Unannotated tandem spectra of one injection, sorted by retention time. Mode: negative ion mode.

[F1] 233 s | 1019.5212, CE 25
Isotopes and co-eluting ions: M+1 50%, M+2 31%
# mass|I %
115.920|100
158.975|73
286.024|18
344.407|16
531.635|18

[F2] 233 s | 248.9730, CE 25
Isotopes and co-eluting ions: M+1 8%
# mass|I %
112.985|5
154.973|1
180.912|1
248.973|100

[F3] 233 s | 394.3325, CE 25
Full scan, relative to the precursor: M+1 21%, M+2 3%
# mass|I %
99.925|5
130.086|42
189.930|2
227.039|3
243.999|2
301.233|3
350.342|3
394.332|100

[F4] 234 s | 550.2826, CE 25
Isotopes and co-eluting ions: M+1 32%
# mass|I %
101.067|4
109.867|4
323.778|4
465.304|100
465.373|6
466.306|6
550.283|77

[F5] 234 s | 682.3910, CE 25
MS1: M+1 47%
# mass|I %
99.925|23
115.920|15
153.908|13
301.219|15
379.159|100
403.159|60

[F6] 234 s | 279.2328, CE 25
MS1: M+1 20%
# mass|I %
226.773|1
279.233|100

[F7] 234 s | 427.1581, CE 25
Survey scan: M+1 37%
# mass|I %
99.925|90
100.933|13
115.920|100
116.927|34
154.017|8
221.125|9
227.979|14
255.233|9
301.213|12
377.295|8
409.148|15
427.161|48

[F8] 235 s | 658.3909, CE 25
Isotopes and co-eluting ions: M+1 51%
# mass|I %
76.937|4
99.925|8
115.920|8
116.928|10
230.078|7
379.158|100
487.582|4

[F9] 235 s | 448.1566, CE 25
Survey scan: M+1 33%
# mass|I %
99.925|85
115.920|100
144.902|31
144.923|56
252.118|27
301.203|37
301.235|53

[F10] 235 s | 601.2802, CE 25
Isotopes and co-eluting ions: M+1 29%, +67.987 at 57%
# mass|I %
84.002|10
110.935|12
156.961|11
301.217|27
465.303|100
507.291|19
533.295|16

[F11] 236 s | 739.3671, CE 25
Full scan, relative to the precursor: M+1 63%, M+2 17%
# mass|I %
100.933|9
115.920|100
158.975|82
226.795|13
256.132|5
301.231|10
512.378|5
515.026|4

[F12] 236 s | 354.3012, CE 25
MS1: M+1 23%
# mass|I %
88.039|45
99.925|14
144.916|6
301.222|13
354.301|100

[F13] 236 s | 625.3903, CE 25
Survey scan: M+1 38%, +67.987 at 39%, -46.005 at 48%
# mass|I %
262.957|30
277.122|100
301.203|60
301.243|63
319.263|35
438.032|34

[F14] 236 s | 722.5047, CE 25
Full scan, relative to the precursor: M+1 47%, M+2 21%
# mass|I %
178.957|6
196.932|5
200.791|6
301.199|8
301.235|20
384.145|6
426.042|6
722.504|100

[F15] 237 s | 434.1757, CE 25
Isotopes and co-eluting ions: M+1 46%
# mass|I %
99.925|53
144.910|62
234.935|41
301.233|100
325.196|47
334.799|46
434.178|51

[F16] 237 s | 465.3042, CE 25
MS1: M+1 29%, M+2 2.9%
# mass|I %
96.959|6
465.304|100

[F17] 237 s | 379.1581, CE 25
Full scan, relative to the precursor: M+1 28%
# mass|I %
99.925|18
100.932|2
115.920|10
116.927|28
174.955|16
228.009|1
242.942|3
301.232|1
317.159|1
322.090|1
335.170|2
349.145|1
350.150|1
361.148|2
367.159|2
375.128|4
379.158|100

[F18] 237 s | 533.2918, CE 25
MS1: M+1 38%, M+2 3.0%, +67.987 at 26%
# mass|I %
96.959|2
465.304|100
465.381|2
533.290|7

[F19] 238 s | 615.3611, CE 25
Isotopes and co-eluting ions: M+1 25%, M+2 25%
# mass|I %
81.911|31
239.126|35
277.123|96
301.224|100

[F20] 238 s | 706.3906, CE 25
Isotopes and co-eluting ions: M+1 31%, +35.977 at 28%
# mass|I %
97.096|52
99.925|58
110.942|62
301.211|89
379.159|100
403.155|55
436.815|45
471.952|38

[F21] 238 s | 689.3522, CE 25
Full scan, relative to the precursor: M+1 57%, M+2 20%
# mass|I %
115.920|100
158.975|85
232.965|16
301.224|17

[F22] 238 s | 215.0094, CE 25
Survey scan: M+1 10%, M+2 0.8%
# mass|I %
214.960|1
215.009|100
215.048|1
215.058|1
215.128|1

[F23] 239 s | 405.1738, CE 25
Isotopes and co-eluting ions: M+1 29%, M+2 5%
# mass|I %
99.925|48
100.925|1
100.932|4
115.920|30
116.928|32
118.151|1
127.956|1
142.942|1
171.946|1
212.985|3
225.993|1
229.038|1
233.998|1
235.004|1
242.996|2
252.009|3
301.220|2
361.183|4
375.163|1
387.164|9
401.142|4
405.174|100

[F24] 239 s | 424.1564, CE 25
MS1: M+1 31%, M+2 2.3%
# mass|I %
99.925|81
115.919|75
116.928|20
118.899|24
144.923|31
188.770|8
283.910|9
305.036|8
338.850|8
379.158|100
393.135|10

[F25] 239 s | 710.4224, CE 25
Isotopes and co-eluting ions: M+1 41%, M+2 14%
# mass|I %
99.925|30
115.920|22
116.928|27
227.741|11
227.762|13
301.209|10
379.158|100
405.174|83
431.190|81
559.758|10
645.125|12

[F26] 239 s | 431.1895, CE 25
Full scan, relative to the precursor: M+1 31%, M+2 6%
# mass|I %
99.925|57
100.932|4
115.920|25
116.927|38
254.024|1
271.027|2
280.041|3
281.048|7
294.056|4
302.062|2
320.072|5
387.198|2
413.180|4
427.157|15
431.189|100

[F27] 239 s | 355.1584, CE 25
# mass|I %
110.942|6
116.927|25
229.787|7
323.219|6
355.158|100

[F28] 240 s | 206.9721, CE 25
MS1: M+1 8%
# mass|I %
110.943|3
118.992|15
121.028|4
139.007|2
162.982|100
163.004|3
163.039|3
163.075|4
163.112|3
164.895|4
168.045|3
206.972|50

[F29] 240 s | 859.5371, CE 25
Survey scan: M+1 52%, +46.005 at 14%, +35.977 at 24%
# mass|I %
78.968|10
138.126|9
182.004|10
270.215|11
277.181|26
423.207|11
551.338|21
641.372|27
859.533|100

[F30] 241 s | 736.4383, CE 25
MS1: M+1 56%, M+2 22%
# mass|I %
99.925|34
115.920|20
116.928|23
301.212|11
387.163|9
405.174|100
419.152|9
431.190|86
550.158|6

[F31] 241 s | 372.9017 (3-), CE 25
# mass|I %
109.801|10
174.956|66
226.209|10
231.397|12
304.914|100
305.248|24
487.618|10
668.747|12
761.709|12
932.662|12
932.880|11

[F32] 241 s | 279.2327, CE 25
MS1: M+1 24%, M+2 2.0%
# mass|I %
226.771|1
279.233|100

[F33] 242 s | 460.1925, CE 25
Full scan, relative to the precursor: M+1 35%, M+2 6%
# mass|I %
96.884|55
99.925|89
114.117|43
116.928|63
228.981|89
301.209|57
430.182|58
460.197|100

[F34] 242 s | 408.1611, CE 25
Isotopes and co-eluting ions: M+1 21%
# mass|I %
99.924|69
116.928|55
197.217|35
227.059|100
301.224|86
382.181|46
383.361|42

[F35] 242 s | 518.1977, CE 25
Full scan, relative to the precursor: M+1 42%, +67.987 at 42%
# mass|I %
99.924|52
175.940|50
194.832|50
301.216|100
418.158|56
486.260|63

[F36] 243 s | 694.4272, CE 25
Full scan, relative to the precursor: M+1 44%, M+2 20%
# mass|I %
99.925|20
362.155|36
395.152|15
414.188|34
694.426|100

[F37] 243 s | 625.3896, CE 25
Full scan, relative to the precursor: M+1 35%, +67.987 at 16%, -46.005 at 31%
# mass|I %
147.434|43
149.532|40
277.122|100
301.234|99

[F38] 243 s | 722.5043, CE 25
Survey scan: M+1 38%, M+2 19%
# mass|I %
151.082|3
168.054|3
183.788|3
228.091|6
722.504|100

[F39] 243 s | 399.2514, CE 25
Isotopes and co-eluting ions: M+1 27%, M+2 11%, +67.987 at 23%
# mass|I %
110.941|7
122.968|7
148.918|8
194.923|9
224.119|7
300.979|7
301.240|10
331.264|100
399.251|26

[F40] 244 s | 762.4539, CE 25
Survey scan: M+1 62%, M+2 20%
# mass|I %
99.925|22
115.919|9
116.928|12
281.048|4
294.056|5
301.226|4
413.180|3
427.157|8
431.189|100
445.171|8

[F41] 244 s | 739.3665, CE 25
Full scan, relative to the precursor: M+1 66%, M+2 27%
# mass|I %
110.947|17
115.920|87
121.860|13
133.098|14
158.975|100
301.213|40
310.978|13
551.612|15

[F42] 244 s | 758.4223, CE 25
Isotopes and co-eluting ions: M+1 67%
# mass|I %
99.924|48
115.920|44
144.906|42
196.794|49
301.217|52
427.156|54
431.191|100
534.901|38
752.896|50

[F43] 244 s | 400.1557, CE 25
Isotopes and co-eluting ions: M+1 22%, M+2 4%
# mass|I %
99.925|74
115.920|85
116.927|19
144.922|36
200.925|8
301.202|17
301.238|17
301.335|9
332.268|19
355.157|100

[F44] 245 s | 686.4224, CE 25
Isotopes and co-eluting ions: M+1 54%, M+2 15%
# mass|I %
99.925|11
110.939|3
115.920|5
116.927|14
156.837|3
301.221|4
355.108|5
355.158|100
427.162|4
431.189|44
445.169|5

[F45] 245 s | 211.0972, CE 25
# mass|I %
90.942|14
167.107|70
167.143|52
182.953|31
183.140|16
211.097|100

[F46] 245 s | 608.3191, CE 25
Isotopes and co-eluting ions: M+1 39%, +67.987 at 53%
# mass|I %
112.985|100
229.591|72
369.222|75
373.008|69

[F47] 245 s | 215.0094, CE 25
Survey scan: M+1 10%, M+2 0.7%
# mass|I %
214.960|1
215.009|100
215.048|1
215.057|1
215.127|1

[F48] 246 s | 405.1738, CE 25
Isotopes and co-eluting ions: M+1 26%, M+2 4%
# mass|I %
83.059|3
99.925|42
110.942|3
115.920|31
116.927|31
156.930|6
200.918|4
301.228|4
387.164|7
401.139|7
405.174|100

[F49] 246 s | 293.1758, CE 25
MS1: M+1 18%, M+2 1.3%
# mass|I %
193.159|7
220.146|19
221.129|3
221.154|74
236.105|100
249.186|4
293.178|56

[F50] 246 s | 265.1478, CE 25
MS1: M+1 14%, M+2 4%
# mass|I %
96.959|6
265.148|100

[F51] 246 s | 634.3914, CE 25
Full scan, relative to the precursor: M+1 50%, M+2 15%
# mass|I %
87.663|24
99.841|19
109.181|18
160.471|25
228.621|26
241.517|22
301.231|42
336.514|20
355.157|100
379.157|88

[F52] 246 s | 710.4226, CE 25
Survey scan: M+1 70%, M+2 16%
# mass|I %
99.924|22
110.947|20
115.920|16
224.040|14
226.879|43
226.902|23
255.162|15
285.759|16
301.233|35
375.424|17
379.158|100
431.191|77

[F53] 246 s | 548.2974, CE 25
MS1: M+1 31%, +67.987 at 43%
# mass|I %
168.063|4
196.037|12
226.978|13
283.264|97
301.218|8
480.309|100
548.290|5

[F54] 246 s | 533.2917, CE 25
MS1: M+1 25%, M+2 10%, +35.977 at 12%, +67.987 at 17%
# mass|I %
80.004|3
168.813|3
170.920|3
192.928|8
260.914|3
301.218|9
328.016|3
465.304|100
528.650|3
533.291|12

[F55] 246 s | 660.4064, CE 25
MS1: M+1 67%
# mass|I %
115.919|16
116.928|23
139.955|15
174.954|18
301.216|40
304.915|41
355.157|100
405.174|63
419.151|19
524.275|19

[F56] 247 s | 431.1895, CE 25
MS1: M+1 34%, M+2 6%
# mass|I %
99.925|56
100.932|4
115.920|26
116.928|33
158.977|2
160.891|2
226.965|2
271.027|2
280.040|3
281.048|5
294.056|5
298.113|1
301.217|2
302.061|3
320.073|4
334.810|1
387.205|2
399.123|43
409.146|2
413.179|5
427.158|14
431.190|100

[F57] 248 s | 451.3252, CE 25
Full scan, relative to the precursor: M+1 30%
# mass|I %
118.898|1
301.220|1
318.066|1
451.325|100

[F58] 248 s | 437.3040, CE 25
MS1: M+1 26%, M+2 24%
# mass|I %
80.955|4
152.995|9
158.978|5
197.231|5
247.165|4
255.232|5
292.740|4
369.214|24
437.310|100

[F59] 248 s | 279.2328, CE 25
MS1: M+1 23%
# mass|I %
243.062|1
279.233|100

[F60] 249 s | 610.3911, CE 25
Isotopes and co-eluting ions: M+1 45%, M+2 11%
# mass|I %
116.928|9
355.158|100

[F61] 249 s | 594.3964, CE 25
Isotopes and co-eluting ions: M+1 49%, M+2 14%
# mass|I %
99.925|8
255.233|9
338.155|58
594.396|100

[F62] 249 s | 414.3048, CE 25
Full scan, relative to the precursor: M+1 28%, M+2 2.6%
# mass|I %
115.919|1
148.043|23
159.893|3
229.202|1
301.211|1
308.296|2
322.311|4
356.160|1
366.302|14
370.316|1
414.305|100

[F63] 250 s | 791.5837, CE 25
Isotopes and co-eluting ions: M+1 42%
# mass|I %
283.264|100
284.267|5
723.596|28
791.583|8

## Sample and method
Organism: Mus musculus
Acquired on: Thermo Q Exactive Plus Orbitrap
Sample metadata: genotype: wild type; treatment: 24 h fasting, no NAC; material: liver; method: negative mode, reversed phase C18; chromatography: Reversed phase; ACQUITY UPLC CSH C18 (100 x 2.1mm,1.7um)
Dataset: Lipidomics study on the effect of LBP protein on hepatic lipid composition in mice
